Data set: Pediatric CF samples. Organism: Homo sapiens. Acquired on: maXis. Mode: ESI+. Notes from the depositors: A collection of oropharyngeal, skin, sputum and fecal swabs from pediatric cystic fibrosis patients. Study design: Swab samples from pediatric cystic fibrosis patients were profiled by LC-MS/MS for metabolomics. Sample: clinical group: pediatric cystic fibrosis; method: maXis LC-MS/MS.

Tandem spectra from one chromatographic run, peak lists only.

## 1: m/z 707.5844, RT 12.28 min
mass  Height
365.187  79.0
366.188  11.7
639.588  100.0
640.587  44.0
641.595  7.3
705.667  32.2

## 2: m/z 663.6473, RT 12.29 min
mass  Height
283.300  5.2
309.323  8.7
311.331  6.2
325.252  7.6
365.187  9.8
379.331  6.8
447.356  7.7
505.411  7.9
563.458  7.4
621.504  5.4
660.541  5.4
660.620  34.1
661.627  37.6
663.648  100.0

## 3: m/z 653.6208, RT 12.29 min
mass  Height
95.094  4.1
247.274  4.3
255.265  4.3
305.287  10.2
337.151  100.0
338.156  20.0
339.342  10.5
369.292  19.6
587.550  10.6
651.640  12.0
653.625  61.7

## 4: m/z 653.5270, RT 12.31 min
mass  Height
151.106  5.3
255.227  6.4
305.242  13.4
307.261  5.1
337.103  100.0
338.106  26.7
339.104  6.2
339.284  10.5
343.224  7.5
369.234  17.6
587.462  24.2
588.463  11.8
651.545  15.5
653.531  77.0

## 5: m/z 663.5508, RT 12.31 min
mass  Height
119.080  4.9
175.129  4.0
233.171  4.6
309.275  13.7
310.280  8.2
311.282  6.2
409.256  4.1
447.293  4.5
525.354  3.8
563.371  7.2
659.508  5.1
660.519  32.1
661.530  27.2
663.550  100.0

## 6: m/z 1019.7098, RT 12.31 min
mass  Height
99.075  15.3
157.121  12.2
244.160  14.6
273.180  13.4
331.225  13.5
679.464  15.2
737.499  19.2
1015.734  14.3
1016.221  48.2
1016.729  100.0
1017.230  57.5
1017.699  20.1
1017.749  37.5
1019.709  68.5

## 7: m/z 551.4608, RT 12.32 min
mass  Height
107.080  4.6
119.096  7.7
216.128  5.3
262.184  4.1
282.283  5.0
298.273  5.2
314.186  3.8
351.147  4.6
353.338  4.8
353.421  3.3
476.452  4.1
532.482  4.6
549.480  20.6
551.460  100.0

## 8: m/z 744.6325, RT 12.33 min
mass  Height
307.261  100.0
308.264  21.7
741.581  11.4
742.592  8.0
744.634  9.6

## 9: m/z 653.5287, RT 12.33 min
mass  Height
107.082  4.2
305.239  7.3
337.103  100.0
338.105  31.1
339.106  4.4
339.288  4.1
369.235  14.4
587.465  37.0
588.463  5.9
651.500  6.7
651.552  10.5
653.530  57.7

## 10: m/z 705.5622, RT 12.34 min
mass  Height
207.130  3.7
307.265  6.0
308.266  3.5
309.270  13.9
310.279  3.5
361.233  6.3
365.136  59.8
366.137  13.6
639.494  53.8
640.501  22.9
686.122  4.3
702.522  3.4
703.542  14.3
705.562  100.0

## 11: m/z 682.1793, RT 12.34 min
mass  Height
115.072  16.1
117.087  16.5
175.130  20.4
233.174  19.1
291.213  13.8
337.102  48.3
338.105  14.2
365.134  100.0
366.138  26.6
447.290  17.1
505.333  15.3
563.375  12.1
613.477  51.5
614.487  13.3

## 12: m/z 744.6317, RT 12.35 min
mass  Height
307.260  100.0
308.264  23.9
309.272  4.5
741.584  10.1
742.586  7.5
744.631  8.0
